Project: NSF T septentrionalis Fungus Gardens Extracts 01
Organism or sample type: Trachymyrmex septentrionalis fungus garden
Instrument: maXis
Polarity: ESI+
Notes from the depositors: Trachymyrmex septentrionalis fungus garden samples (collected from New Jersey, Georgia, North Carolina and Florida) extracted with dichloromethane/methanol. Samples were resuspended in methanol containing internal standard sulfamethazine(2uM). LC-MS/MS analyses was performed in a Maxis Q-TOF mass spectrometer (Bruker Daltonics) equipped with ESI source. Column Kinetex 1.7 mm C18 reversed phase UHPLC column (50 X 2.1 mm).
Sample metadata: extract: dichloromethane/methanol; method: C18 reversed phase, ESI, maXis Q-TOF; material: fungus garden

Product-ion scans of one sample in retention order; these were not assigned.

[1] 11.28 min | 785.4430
High (> 33 %): 727.4837	728.4878. Mid (8–33 %): 238.0679	350.1977	351.2050	368.2166	369.2030	480.3293	522.2177	705.4943	782.8586. Low (≤ 8 %): 560.4647	770.6795	781.5844.

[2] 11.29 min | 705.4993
High (> 33 %): 453.2209	579.3592	580.3635	705.5010. Mid (8–33 %): 327.0787	454.2202. Low (≤ 8 %): 225.0446	328.0772	359.0305	455.2323	462.2853	581.3658	703.5100	703.5419.

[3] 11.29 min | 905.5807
High (> 33 %): 905.5792. Mid (8–33 %): 589.2415	627.2447	903.5491	903.6118. Low (≤ 8 %): 204.1437	278.1043	529.2153	533.2464	628.2569	844.5438	844.6103	888.5685	901.6663.

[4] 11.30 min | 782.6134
High (> 33 %): 480.3263	727.4768	728.4733. Mid (8–33 %): 184.0787	270.1049	301.2850	305.2405	353.1849	452.3369	481.3379	610.4860	657.9716	669.4307	779.5367.

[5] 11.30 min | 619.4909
High (> 33 %): 617.4961	619.4855. Mid (8–33 %): 193.0293	275.1976	282.1793	323.2568	335.2487	507.3568	507.4616	508.3830	549.4285	581.4576	616.3741	617.5775.

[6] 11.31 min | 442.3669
High (> 33 %): 442.3665. Mid (8–33 %): 177.0809	275.1542. Low (≤ 8 %): 176.0709	187.1137	241.1398	287.1346	295.0973	305.1255	322.1946	331.2285	344.2035	421.4389	423.1798.

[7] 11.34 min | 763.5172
High (> 33 %): 579.3575	705.5005. Mid (8–33 %): 327.0834	453.2187	580.3724	607.3889	664.3131	706.4980	707.5043. Low (≤ 8 %): 367.2006	454.2091	551.3256	665.3132	761.5617.

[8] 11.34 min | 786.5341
High (> 33 %): 495.2621	551.3292	607.3912	663.4510. Mid (8–33 %): 496.2711	497.2708	552.3367	608.3963	609.3994	664.4669	727.4806	728.4881	729.4892. Low (≤ 8 %): 782.5493.

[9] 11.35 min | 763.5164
High (> 33 %): 579.3588	705.4963	706.5057. Mid (8–33 %): 327.0761	453.2152	495.2583	551.3332	552.3260	580.3582	607.3874	608.2512	648.3047	663.4451	666.3202.

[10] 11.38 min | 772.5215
High (> 33 %): 495.2669	551.3267	607.3834	685.4332. Mid (8–33 %): 184.0722	452.2948	552.3261	573.4703	663.4525	721.9275	727.4775	728.4968	755.3533	769.5053.

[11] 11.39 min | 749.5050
High (> 33 %): 495.2700	551.3310	552.3347	607.3832	663.4592. Mid (8–33 %): 453.2184	496.2706	579.3661	608.3914	609.4003	685.4402	705.4873	706.5070	747.5717.

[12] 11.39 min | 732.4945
High (> 33 %): 728.4855	729.4901	730.4896. Low (≤ 8 %): 195.0036	477.3308	551.3334	607.3993	663.4630	663.5696	687.4415	688.4423	719.5094	720.3878	729.5898.

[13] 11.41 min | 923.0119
High (> 33 %): 919.5948	920.5800	923.0154. Mid (8–33 %): 217.1016	261.1319	920.7466. Low (≤ 8 %): 314.2727	341.1685	408.2368	432.3628	473.3297	510.3212	719.4977	893.6061.

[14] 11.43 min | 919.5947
High (> 33 %): 217.1044	919.5943. Mid (8–33 %): 291.1407	505.2556	537.2571	581.2653	609.2488	640.2858	641.2975	642.3008	643.2941	790.0031	917.4970	917.6439.

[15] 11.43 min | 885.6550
High (> 33 %): 885.6515. Mid (8–33 %): 180.1498	576.4139	593.2682	608.2671	609.2807	610.2602. Low (≤ 8 %): 309.1655	422.2181	471.2888	549.2486	594.2744	650.4725	881.6380.

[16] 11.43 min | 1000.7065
High (> 33 %): 1000.7066. Mid (8–33 %): 337.1026	359.0304	377.1268	430.0886	434.1857	436.1937	579.3801	940.6915	998.6975. Low (≤ 8 %): 367.1029	379.1415	415.4324	487.3264.

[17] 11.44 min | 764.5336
High (> 33 %): 579.3588	705.4974	706.5017. Mid (8–33 %): 453.2133	580.3550	707.5087	727.4865. Low (≤ 8 %): 454.2237	581.3547	760.5786	761.5683	761.6183.

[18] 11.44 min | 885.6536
High (> 33 %): 885.6518. Mid (8–33 %): 593.2778	609.2627	610.2842. Low (≤ 8 %): 247.1306	306.0443	339.1151	461.3313	549.2440	551.2348	655.5553	706.5331	870.5475	883.7955.

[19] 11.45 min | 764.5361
High (> 33 %): 579.3586	705.5001	706.5043. Mid (8–33 %): 453.2195	580.3606	727.4764. Low (≤ 8 %): 198.9737	327.0767	454.2147	707.5166	761.6310	762.5962.

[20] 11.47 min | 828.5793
High (> 33 %): 355.0678	705.4980. Mid (8–33 %): 239.0910	281.0543	299.0677	356.0744	416.0325	453.2159	489.0482	579.3593	580.3645	650.6086	706.4899	826.6241.

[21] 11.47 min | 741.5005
High (> 33 %): 741.5031. Low (≤ 8 %): 195.0081	222.0829	245.1124	329.2491	335.1897	375.2032	380.2595	512.4535	551.5035	685.4363	701.5427	739.4650	739.5465.

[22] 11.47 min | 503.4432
High (> 33 %): 503.4421. Mid (8–33 %): 457.2919	501.4564. Low (≤ 8 %): 371.7977	399.2288	469.1740	500.5141	501.7215.

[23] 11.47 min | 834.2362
High (> 33 %): 299.0618	355.0709	356.0718	357.0659	415.0375	705.5106. Mid (8–33 %): 225.0413	239.0969	241.0912	281.0475	285.0095	301.0617	359.0266	503.0977.

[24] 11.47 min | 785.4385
High (> 33 %): 727.4808	728.4919. Mid (8–33 %): 607.3859	705.5028	729.4839	729.5423. Low (≤ 8 %): 206.0157	318.2865	378.3228	381.3483	421.2583	579.3516	608.3985	613.4692.

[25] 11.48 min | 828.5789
High (> 33 %): 299.0619	355.0714	415.0314	477.3170	705.4977	706.4981. Mid (8–33 %): 239.0954	243.0826	266.9985	281.0509	359.0232	453.2216	478.3198	579.3556.

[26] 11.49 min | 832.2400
High (> 33 %): 299.0601	355.0678	356.0709	415.0397. Mid (8–33 %): 239.0955	267.0076	281.0497	285.0106	287.0068	300.0647	359.0257	418.9983	429.0915	705.5103.

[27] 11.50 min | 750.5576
High (> 33 %): 579.3609	705.5034. Mid (8–33 %): 216.9811	315.1524	327.0789	376.3184	453.9244	580.3586	706.5135	733.5335	747.6083	748.5442	748.5878	748.6458.

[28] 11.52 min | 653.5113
High (> 33 %): 653.5103. Mid (8–33 %): 251.1785. Low (≤ 8 %): 188.1075	204.0680	220.0965	249.1529	341.2106	345.2514	347.1856	391.2576	505.4486	510.2247	523.4676	633.5449.

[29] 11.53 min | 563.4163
High (> 33 %): 505.4559. Mid (8–33 %): 506.4648	507.4630	561.4457. Low (≤ 8 %): 173.1264	197.1173	198.0414	283.1826	374.3576	470.4479	503.4447	560.5222	561.3518	561.5117.

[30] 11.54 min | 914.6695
High (> 33 %): 914.6705. Mid (8–33 %): 311.1151	557.2220	912.6533. Low (≤ 8 %): 291.0844	309.2806	311.2975	323.1129	391.1612	408.1578	420.1937	633.2375	911.5598	911.6813.
